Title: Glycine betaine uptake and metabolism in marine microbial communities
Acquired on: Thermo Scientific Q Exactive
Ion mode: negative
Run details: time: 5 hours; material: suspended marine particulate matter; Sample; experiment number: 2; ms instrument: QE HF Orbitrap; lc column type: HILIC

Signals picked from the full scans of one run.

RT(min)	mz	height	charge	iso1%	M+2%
20.55	152.0456	3.8e5	-	-	-
20.55	144.0558	3.5e5	-	-	-
20.55	173.0461	3.4e5	-	-	-
20.55	96.0080	3.4e5	-	-	-
20.55	172.0622	3.3e5	-	-	-
20.55	69.0082	3.0e5	-	-	-
20.55	140.0456	2.8e5	-	-	-
20.55	139.0503	2.8e5	-	-	-
20.55	113.0345	2.7e5	-	-	-
20.55	116.0243	2.7e5	-	-	-
20.55	123.0189	2.6e5	-	-	-
20.55	84.0191	2.5e5	-	-	-
20.55	76.0028	2.2e5	-	-	-
20.55	108.0556	2.2e5	-	-	-
20.55	98.0348	2.0e5	-	-	-
20.55	184.0622	1.9e5	-	-	-
20.55	165.0774	1.9e5	-	-	-
20.55	94.0286	1.9e5	-	-	-
20.55	185.0825	1.8e5	-	-	-
20.55	96.0556	1.8e5	-	-	-
20.55	205.0728	1.7e5	-	-	-
20.55	161.0824	1.7e5	-	-	-
20.58	60.9796	3.4e5	-	-	-
20.58	61.0358	3.2e5	-	-	-
20.58	262.9075	2.1e5	-	-	-
20.58	61.0103	1.3e5	-	-	-
20.58	257.9097	1.1e5	-	-	-
20.63	350.8682	1.9e5	-	-	-
20.63	85.0284	1.1e5	-	-	-
20.64	246.9299	4.0e5	-	-	-
20.64	333.8803	3.0e5	-	-	-
20.64	239.9233	2.0e5	-	-	-
20.64	448.8437	1.5e5	-	-	-
20.66	171.0669	6.1e5	-	-	-
20.66	159.0668	5.0e5	-	-	-
20.66	119.0240	2.8e5	-	-	-
20.66	146.0351	2.7e5	-	-	-
20.66	146.0714	2.3e5	-	-	-
20.66	174.0666	1.8e5	-	-	-
20.66	120.0192	1.8e5	-	-	-
20.66	147.0303	1.5e5	-	-	-
20.67	210.0591	1.9e5	-	-	-
20.67	135.0554	1.5e5	-	-	-
20.67	112.9981	1.3e5	-	-	-
20.67	164.0822	9.9e4	-	-	-
20.69	61.0270	3.1e5	-	-	-
20.69	288.8868	1.4e5	-	-	-
20.71	61.9984	2.5e5	-	-	-
20.71	60.9746	1.5e5	-	-	-
20.71	183.0669	1.4e5	-	-	-
20.71	88.0028	1.3e5	-	-	-
20.72	201.0777	1.9e5	-	-	-
20.72	138.0299	1.6e5	-	-	-
20.72	342.8792	1.5e5	-	-	-
20.74	61.0040	6.2e5	-	-	-
20.74	280.8981	2.3e5	-	-	-
20.74	227.9157	1.5e5	-	-	-
20.74	365.8835	1.4e5	-	-	-
20.74	165.0187	1.1e5	-	-	-
20.74	129.0910	9.4e4	-	-	-
20.77	395.8617	1.7e5	-	-	-
20.77	283.9066	1.5e5	-	-	-
20.78	247.9121	2.6e5	-	-	-
20.78	352.8944	1.8e5	-	-	-
20.78	89.0232	1.0e5	-	-	-
20.78	268.9249	9.4e4	-	-	-
20.80	107.0240	5.5e5	-	-	-
20.80	95.0239	4.9e5	-	-	-
20.80	124.0506	4.4e5	-	-	-
20.80	65.9972	4.1e5	-	-	-
20.80	138.0663	3.0e5	-	-	-
20.80	60.9672	1.9e5	-	-	-
20.80	112.9845	1.7e5	-	-	-
20.80	161.0825	1.0e5	-	-	-
20.81	66.0085	6.4e5	-	-	-
20.81	108.0192	3.9e5	-	-	-
20.81	386.8623	2.6e5	-	-	-
20.81	72.0079	2.0e5	-	-	-
20.81	311.8916	1.8e5	-	-	-
20.81	344.8775	1.5e5	-	-	-
20.83	123.0189	1.8e5	-	-	-
20.83	119.0604	1.5e5	-	-	-
20.85	184.9674	1.2e5	-	-	-
20.85	501.8261	1.1e5	-	-	-
20.86	291.8955	1.7e5	-	-	-
20.88	439.8448	1.7e5	-	-	-
20.89	415.8580	1.5e5	-	-	-
20.89	431.8560	1.4e5	-	-	-
20.91	364.8739	1.4e5	-	-	-
20.92	156.9423	4.5e5	-	-	-
20.92	112.9981	1.1e5	-	-	-
20.92	157.0116	8.5e4	-	-	-
20.94	398.8699	2.5e5	-	-	-
20.97	94.0035	1.1e5	-	-	-
20.97	146.0240	1.1e5	-	-	-
20.99	294.9037	3.3e5	-	-	-
20.99	61.0359	2.9e5	-	-	-
20.99	459.8403	2.8e5	-	-	-
20.99	117.0183	1.2e5	-	-	-
21.00	300.8945	3.2e5	-	-	-
21.00	112.0393	8.2e4	-	-	-
21.02	222.9146	2.5e5	-	-	-
21.02	434.8431	1.6e5	-	-	-
21.03	239.9233	1.6e5	-	-	-
21.03	108.0556	1.5e5	-	-	-
21.03	127.0502	1.3e5	-	-	-
21.03	88.0028	1.1e5	-	-	-
21.03	120.0192	1.0e5	-	-	-
21.07	146.0715	2.0e5	-	-	-
21.07	135.0302	1.4e5	-	-	-
21.08	61.0013	6.1e5	-	-	-
21.08	61.0027	5.0e5	-	-	-
21.08	178.0616	1.7e5	-	-	-
21.08	184.0622	1.7e5	-	-	-
21.08	135.0554	1.6e5	-	-	-
21.08	342.8794	1.4e5	-	-	-
21.08	228.0888	1.2e5	-	-	-
21.08	108.0385	1.1e5	-	-	-
21.08	199.0623	1.1e5	-	-	-
21.08	124.0005	1.1e5	-	-	-
21.08	238.9487	1.0e5	-	-	-
21.10	140.9646	5.2e5	-	-	-
21.10	397.8595	1.7e5	-	-	-
21.10	61.0097	1.5e5	-	-	-
21.11	395.8611	1.4e5	-	-	-
21.11	120.9712	1.3e5	-	-	-
21.13	80.0106	5.6e5	-	-	-
21.13	345.8880	3.0e5	-	-	-
21.13	250.9205	2.6e5	-	-	-
21.13	286.9225	2.0e5	-	-	-
21.13	289.8970	1.1e5	-	-	-
21.14	448.8436	2.5e5	-	-	-
21.14	216.0888	2.2e5	-	-	-
21.14	91.0209	2.2e5	-	-	-
21.14	72.0079	2.1e5	-	-	-
21.14	179.0568	1.6e5	-	-	-
21.14	193.0726	1.5e5	-	-	-
21.16	484.8379	1.6e5	-	-	-
21.16	85.0283	9.3e4	-	-	-
21.18	292.9056	3.5e5	-	-	-
21.19	394.8510	2.2e5	-	-	-
21.19	108.0556	1.3e5	-	-	-
21.19	301.9049	1.1e5	-	-	-
21.21	148.9610	1.3e5	-	-	-
21.22	61.0271	4.2e5	-	-	-
21.22	60.9570	2.9e5	-	-	-
21.24	356.8852	2.7e5	-	-	-
21.24	291.8954	2.3e5	-	-	-
21.24	259.9198	2.1e5	-	-	-
21.24	63.9994	1.9e5	-	-	-
21.24	114.9351	1.5e5	-	-	-
21.25	180.9574	5.3e5	-	-	-
21.25	353.8765	2.4e5	-	-	-
21.25	378.8738	2.0e5	-	-	-
21.25	215.0739	2.0e5	-	-	-
21.27	328.8793	2.1e5	-	-	-
21.27	61.0367	1.4e5	-	-	-
21.27	341.8690	1.1e5	-	-	-
21.29	344.8774	1.5e5	-	-	-
21.29	89.0132	1.1e5	-	-	-
21.29	142.9621	7.7e4	-	-	-
21.30	227.9770	2.3e5	-	-	-
21.30	98.9657	1.6e5	-	-	-
21.30	288.8867	1.3e5	-	-	-
21.30	146.0238	1.0e5	-	-	-
21.30	89.0232	9.8e4	-	-	-
21.32	61.0167	3.1e5	-	-	-
21.32	60.9671	2.0e5	-	-	-
21.32	386.8627	1.8e5	-	-	-
21.32	120.0193	1.5e5	-	-	-
21.32	337.9064	1.5e5	-	-	-
21.32	395.8611	1.5e5	-	-	-
21.33	321.9008	1.3e5	-	-	-
21.33	297.8863	1.2e5	-	-	-
21.33	120.9712	1.2e5	-	-	-
21.35	158.0074	4.8e5	-	-	-
21.35	312.9020	3.4e5	-	-	-
21.35	501.8262	1.4e5	-	-	-
21.35	165.0187	1.3e5	-	-	-
21.36	342.8793	2.0e5	-	-	-
21.36	362.8758	1.9e5	-	-	-
21.38	227.9726	1.4e5	-	-	-
21.40	92.0494	1.7e5	-	-	-
21.40	534.8120	1.4e5	-	-	-
21.43	418.8665	3.4e5	-	-	-
21.43	227.9784	1.8e5	-	-	-
21.43	484.8376	1.4e5	-	-	-
21.44	132.9833	1.3e5	-	-	-
21.46	61.0027	5.6e5	-	-	-
21.46	60.9785	1.7e5	-	-	-
21.46	325.8916	1.7e5	-	-	-
21.47	280.8980	2.4e5	-	-	-
21.47	61.0048	2.4e5	-	-	-
21.47	440.8581	1.0e5	-	-	-
21.49	61.0271	3.3e5	-	-	-
21.49	268.9248	1.8e5	-	-	-
21.49	439.8447	1.3e5	-	-	-
21.51	144.9745	3.7e5	-	-	-
21.51	364.8738	1.9e5	-	-	-
21.51	214.0803	1.5e5	-	-	-
21.54	171.0669	5.4e5	-	-	-
21.54	144.0558	5.2e5	-	-	-
21.54	174.0666	5.1e5	-	-	-
21.54	172.0622	4.4e5	-	-	-
21.54	201.0777	4.3e5	-	-	-
21.54	160.0621	3.9e5	-	-	-
21.54	135.0666	3.6e5	-	-	-
21.54	204.0887	3.1e5	-	-	-
21.54	184.0623	3.0e5	-	-	-
21.54	146.0715	2.6e5	-	-	-
21.55	180.0773	4.8e5	-	-	-
21.55	134.0714	2.6e5	-	-	-
